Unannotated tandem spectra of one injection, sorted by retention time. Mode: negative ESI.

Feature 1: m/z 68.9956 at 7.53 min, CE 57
m/z (Th), Intensity %
68.9957, 100
66.7220, 35

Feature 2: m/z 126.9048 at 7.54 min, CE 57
m/z (Th), Intensity %
126.9049, 100
86.6340, 2
84.2528, 2
63.7924, 2
55.8391, 2
53.5292, 2
53.2699, 2

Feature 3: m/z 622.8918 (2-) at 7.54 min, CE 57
m/z (Th), Intensity %
682.5991, 9
678.4833, 8
452.9203, 12
384.9337, 21
316.9472, 25
248.9601, 50
218.2131, 13
180.9725, 18
166.0204, 8
156.1149, 7
150.7233, 8
146.0551, 7
133.3780, 8
125.1925, 8
118.4504, 9
112.9857, 100

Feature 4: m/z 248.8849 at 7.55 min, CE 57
m/z (Th), Intensity %
112.9856, 100

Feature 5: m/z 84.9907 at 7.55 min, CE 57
m/z (Th), Intensity %
73.4742, 81
66.8578, 100
50.2651, 79

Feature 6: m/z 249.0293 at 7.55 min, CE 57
m/z (Th), Intensity %
112.9856, 100

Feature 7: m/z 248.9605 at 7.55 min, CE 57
m/z (Th), Intensity %
112.9856, 100

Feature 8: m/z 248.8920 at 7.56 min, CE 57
m/z (Th), Intensity %
112.9856, 100

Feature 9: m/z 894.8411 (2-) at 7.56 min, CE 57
m/z (Th), Intensity %
928.8423, 14
860.8552, 15
792.8624, 25
724.8744, 26
656.8845, 38
588.8932, 37
574.1271, 8
520.9073, 34
452.9213, 27
384.9343, 26
316.9477, 46
248.9605, 100
180.9727, 48
144.6915, 8
144.1540, 6

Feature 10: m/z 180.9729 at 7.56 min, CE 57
m/z (Th), Intensity %
112.9856, 100

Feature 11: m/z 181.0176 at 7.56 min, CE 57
m/z (Th), Intensity %
112.9856, 100

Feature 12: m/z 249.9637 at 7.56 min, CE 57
m/z (Th), Intensity %
113.9889, 95
112.9856, 100

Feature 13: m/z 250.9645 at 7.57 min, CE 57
m/z (Th), Intensity %
118.1489, 9
114.9898, 100
112.9854, 100
90.8609, 8

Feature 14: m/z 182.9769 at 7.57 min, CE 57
m/z (Th), Intensity %
178.6785, 22
172.2531, 21
169.5040, 22
127.6778, 18
114.9897, 100
112.9856, 38

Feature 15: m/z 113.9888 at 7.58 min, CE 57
m/z (Th), Intensity %
104.9181, 95
93.5850, 94
75.0811, 100
74.3537, 78
57.1264, 96

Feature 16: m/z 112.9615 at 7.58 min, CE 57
m/z (Th), Intensity %
111.1061, 24
84.9908, 100
66.9594, 28
59.0421, 23
56.9986, 28
54.9077, 26
51.0303, 29

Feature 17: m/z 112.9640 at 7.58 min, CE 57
m/z (Th), Intensity %
84.9907, 100
68.9958, 22

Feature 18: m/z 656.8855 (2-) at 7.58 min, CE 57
m/z (Th), Intensity %
452.9221, 5
384.9355, 20
316.9477, 52
248.9606, 57
180.9727, 10
112.9856, 100

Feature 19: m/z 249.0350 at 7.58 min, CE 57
m/z (Th), Intensity %
112.9856, 100

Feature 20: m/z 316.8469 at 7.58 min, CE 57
m/z (Th), Intensity %
180.9729, 10
112.9856, 100

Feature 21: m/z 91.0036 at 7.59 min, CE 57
m/z (Th), Intensity %
87.4254, 94
85.8122, 82
68.7589, 96
64.4622, 100
54.9162, 95

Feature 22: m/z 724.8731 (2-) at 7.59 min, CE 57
m/z (Th), Intensity %
520.9106, 6
452.9233, 12
384.9353, 30
316.9479, 59
248.9606, 36
180.9732, 12
112.9856, 100

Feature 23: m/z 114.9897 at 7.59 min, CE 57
m/z (Th), Intensity %
103.5427, 100
70.8063, 84
66.0132, 83
64.6314, 98

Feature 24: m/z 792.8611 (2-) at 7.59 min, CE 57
m/z (Th), Intensity %
588.8989, 7
520.9107, 12
452.9229, 25
384.9355, 47
316.9478, 51
248.9607, 42
180.9729, 11
112.9856, 100

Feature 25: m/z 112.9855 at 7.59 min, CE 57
m/z (Th), Intensity %
108.2101, 87
103.0575, 91
95.8092, 84
56.6092, 100

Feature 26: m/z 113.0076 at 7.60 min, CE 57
m/z (Th), Intensity %
84.9907, 100
72.4180, 59
62.5772, 56
61.0255, 50
58.8431, 60

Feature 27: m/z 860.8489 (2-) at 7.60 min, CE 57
m/z (Th), Intensity %
860.8433, 6
792.8588, 8
724.8677, 9
656.8835, 10
588.9019, 20
520.9097, 36
452.9224, 71
384.9351, 81
384.8822, 6
316.9480, 100
248.9607, 65
180.9731, 34

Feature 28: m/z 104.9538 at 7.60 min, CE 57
m/z (Th), Intensity %
60.5370, 100
58.3730, 95

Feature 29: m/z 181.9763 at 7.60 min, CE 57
m/z (Th), Intensity %
140.1631, 10
113.9889, 100
112.9857, 41
65.8474, 10

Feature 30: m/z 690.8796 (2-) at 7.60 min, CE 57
m/z (Th), Intensity %
588.8971, 5
520.9094, 10
452.9214, 15
384.9347, 18
316.9479, 32
302.6837, 5
248.9607, 32
180.9730, 15
112.9856, 100

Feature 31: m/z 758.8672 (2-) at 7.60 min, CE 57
m/z (Th), Intensity %
808.2671, 4
656.8823, 8
588.8941, 15
520.9116, 19
452.9225, 24
384.9360, 24
316.9476, 34
248.9609, 44
180.9732, 17
112.9856, 100

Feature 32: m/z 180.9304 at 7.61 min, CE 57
m/z (Th), Intensity %
112.9856, 100

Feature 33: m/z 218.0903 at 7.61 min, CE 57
m/z (Th), Intensity %
159.7268, 100
149.7181, 100
104.1526, 96

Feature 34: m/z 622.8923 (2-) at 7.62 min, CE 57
m/z (Th), Intensity %
452.9219, 11
384.9373, 12
345.2563, 8
316.9477, 28
254.1035, 8
248.9610, 32
218.0885, 14
210.4202, 7
198.0684, 9
140.5861, 8
137.0252, 9
128.8710, 7
120.1755, 8
112.9856, 100
107.9963, 8

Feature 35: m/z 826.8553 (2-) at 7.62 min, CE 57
m/z (Th), Intensity %
792.8506, 8
724.8740, 18
656.8878, 31
588.8963, 44
520.9124, 42
452.9253, 42
384.9367, 39
316.9469, 62
248.9606, 100
247.9500, 7
244.8150, 7
226.0119, 6
192.4271, 7
180.9727, 52
180.6311, 7

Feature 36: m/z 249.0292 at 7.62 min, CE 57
m/z (Th), Intensity %
112.9856, 100

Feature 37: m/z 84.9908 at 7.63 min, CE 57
m/z (Th), Intensity %
73.0639, 98
54.7017, 83
54.6138, 100
54.3240, 85

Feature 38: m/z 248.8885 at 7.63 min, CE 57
m/z (Th), Intensity %
112.9856, 100

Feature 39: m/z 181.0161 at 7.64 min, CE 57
m/z (Th), Intensity %
112.9856, 100

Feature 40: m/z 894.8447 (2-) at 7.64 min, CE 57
m/z (Th), Intensity %
1773.1919, 11
1195.7972, 11
928.8301, 10
881.3817, 9
860.8481, 21
792.8585, 23
724.8704, 34
700.5970, 9
656.8807, 40
588.8989, 39
520.9104, 29
452.9224, 30
384.9350, 30
317.9534, 8
316.9476, 61
248.9605, 100
180.9729, 46
165.9138, 8

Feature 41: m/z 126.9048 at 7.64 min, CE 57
m/z (Th), Intensity %
126.9049, 100
75.3733, 2
61.9668, 2
58.4854, 3
56.6888, 2

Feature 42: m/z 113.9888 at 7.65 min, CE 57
m/z (Th), Intensity %
109.9921, 100
105.2064, 75
97.3985, 73
93.6950, 81
55.2737, 79
52.2372, 68

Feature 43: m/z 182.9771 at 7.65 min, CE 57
m/z (Th), Intensity %
150.7906, 24
133.8333, 29
114.9903, 100
104.9273, 26
90.6985, 26
79.6768, 25
71.7985, 24
69.7322, 23
54.2785, 27

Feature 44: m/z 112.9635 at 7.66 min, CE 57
m/z (Th), Intensity %
84.9906, 100
71.0141, 42
68.9957, 44
64.9943, 42
59.0810, 42
52.8978, 41

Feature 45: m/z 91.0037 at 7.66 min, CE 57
m/z (Th), Intensity %
57.3227, 100
54.7926, 77
50.1505, 82

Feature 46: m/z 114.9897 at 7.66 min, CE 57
m/z (Th), Intensity %
78.1604, 100
52.4152, 98

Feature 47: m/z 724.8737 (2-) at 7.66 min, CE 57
m/z (Th), Intensity %
520.9069, 6
452.9235, 13
384.9354, 28
316.9478, 61
248.9606, 39
180.9729, 14
112.9856, 100

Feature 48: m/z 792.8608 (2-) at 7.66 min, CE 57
m/z (Th), Intensity %
588.8981, 6
520.9100, 12
452.9233, 21
384.9352, 41
316.9478, 44
248.9605, 40
180.9726, 12
112.9856, 100

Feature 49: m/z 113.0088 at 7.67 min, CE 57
m/z (Th), Intensity %
103.9519, 62
89.8069, 60
84.9904, 100
81.5913, 64
75.8636, 75
53.0900, 53
52.0505, 59

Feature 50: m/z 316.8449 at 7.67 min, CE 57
m/z (Th), Intensity %
180.9729, 12
112.9856, 100

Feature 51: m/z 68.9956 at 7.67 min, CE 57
m/z (Th), Intensity %
68.9956, 100
54.3219, 49
54.2842, 51
50.2807, 48

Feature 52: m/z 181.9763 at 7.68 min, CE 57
m/z (Th), Intensity %
156.4399, 10
132.9542, 10
129.3451, 11
118.4458, 13
113.9890, 100
112.9856, 37
109.6262, 10
58.1423, 10
57.8766, 10

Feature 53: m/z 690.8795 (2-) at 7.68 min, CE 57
m/z (Th), Intensity %
588.8962, 5
520.9134, 11
452.9218, 13
384.9343, 17
316.9474, 30
302.7071, 6
248.9606, 29
180.9731, 15
112.9855, 100

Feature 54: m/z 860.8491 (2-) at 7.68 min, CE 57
m/z (Th), Intensity %
860.8568, 5
792.8616, 9
724.8780, 9
656.8804, 15
588.9007, 20
520.9101, 42
452.9225, 67
384.9355, 74
384.8817, 5
316.9476, 100
302.6977, 6
248.9605, 63
180.9728, 31

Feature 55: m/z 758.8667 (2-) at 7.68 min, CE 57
m/z (Th), Intensity %
588.8997, 10
520.9108, 14
452.9248, 16
384.9354, 17
316.9483, 24
248.9601, 32
180.9728, 17
112.9855, 100

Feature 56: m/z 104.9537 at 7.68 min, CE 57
m/z (Th), Intensity %
75.8038, 100
62.3421, 83

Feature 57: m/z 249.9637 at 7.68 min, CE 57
m/z (Th), Intensity %
162.1332, 4
113.9890, 84
112.9856, 100
104.9174, 5

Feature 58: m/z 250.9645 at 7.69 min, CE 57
m/z (Th), Intensity %
148.9364, 11
135.8843, 12
114.9900, 96
112.9855, 100
63.9954, 11

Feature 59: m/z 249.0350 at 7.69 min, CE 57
m/z (Th), Intensity %
112.9856, 100

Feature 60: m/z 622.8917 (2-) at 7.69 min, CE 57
m/z (Th), Intensity %
878.7720, 14
865.9792, 15
821.6618, 12
492.8330, 13
452.9194, 11
369.8015, 11
316.9477, 40
248.9616, 43
222.7640, 12
180.9734, 14
139.3647, 12
139.0172, 11
121.0722, 10
112.9855, 100
105.7507, 10
89.0083, 10
87.2757, 9

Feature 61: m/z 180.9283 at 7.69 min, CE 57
m/z (Th), Intensity %
112.9856, 100

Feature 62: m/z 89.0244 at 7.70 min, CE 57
m/z (Th), Intensity %
89.0244, 100
79.7210, 11

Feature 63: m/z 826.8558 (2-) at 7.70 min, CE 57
m/z (Th), Intensity %
792.8505, 15
724.8707, 24
656.8893, 30
588.8961, 50
520.9107, 57
452.9221, 38
384.9360, 36
316.9484, 60
248.9612, 100
180.9725, 58
168.0549, 9
162.3445, 8

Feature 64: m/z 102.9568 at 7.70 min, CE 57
m/z (Th), Intensity %
99.9743, 97
97.0127, 79
97.0044, 76
94.0924, 88
92.8857, 100
92.8792, 89
78.9533, 98
78.0360, 93
71.9111, 81
65.0163, 93
59.9858, 88
59.0775, 81
59.0520, 91
58.9472, 89
55.9747, 83
54.9095, 78
50.9132, 99
50.0435, 72

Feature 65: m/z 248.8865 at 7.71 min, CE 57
m/z (Th), Intensity %
112.9856, 100

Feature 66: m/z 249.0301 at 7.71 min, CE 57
m/z (Th), Intensity %
112.9856, 100

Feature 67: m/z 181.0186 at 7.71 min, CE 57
m/z (Th), Intensity %
112.9856, 100

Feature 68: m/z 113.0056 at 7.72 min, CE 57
m/z (Th), Intensity %
84.9907, 100
83.9938, 47
75.7112, 45
72.7710, 53
64.0669, 42
51.3353, 46

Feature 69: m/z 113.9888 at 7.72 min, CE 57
m/z (Th), Intensity %
96.2731, 94
85.1029, 81
84.0332, 82
74.8916, 80
58.2990, 100

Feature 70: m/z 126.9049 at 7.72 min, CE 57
m/z (Th), Intensity %
126.9049, 100
55.6908, 3

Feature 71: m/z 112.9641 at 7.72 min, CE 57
m/z (Th), Intensity %
84.9907, 100
62.4749, 52

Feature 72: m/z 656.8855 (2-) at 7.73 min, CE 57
m/z (Th), Intensity %
452.9219, 6
384.9350, 20
316.9478, 56
248.9605, 69
180.9730, 11
112.9856, 100

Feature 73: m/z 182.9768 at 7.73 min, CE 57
m/z (Th), Intensity %
114.9897, 100
112.9854, 38
105.8524, 25
87.1054, 24
85.0038, 25

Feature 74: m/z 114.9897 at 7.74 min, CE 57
m/z (Th), Intensity %
90.8587, 82
86.2862, 99
83.1733, 100
77.4539, 96
75.6828, 85
50.3414, 88

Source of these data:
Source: Homo sapiens; Rickettsia parkeri
MS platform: Thermo Q Exactive HF hybrid Orbitrap
Preparation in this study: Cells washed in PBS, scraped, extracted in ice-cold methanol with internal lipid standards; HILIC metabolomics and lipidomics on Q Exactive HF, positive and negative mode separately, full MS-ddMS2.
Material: A549 cells
Time: 4 days
Treatment: Rickettsia parkeri infection
Strain: A549
This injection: genotype: Rickettsia parkeri & human
Data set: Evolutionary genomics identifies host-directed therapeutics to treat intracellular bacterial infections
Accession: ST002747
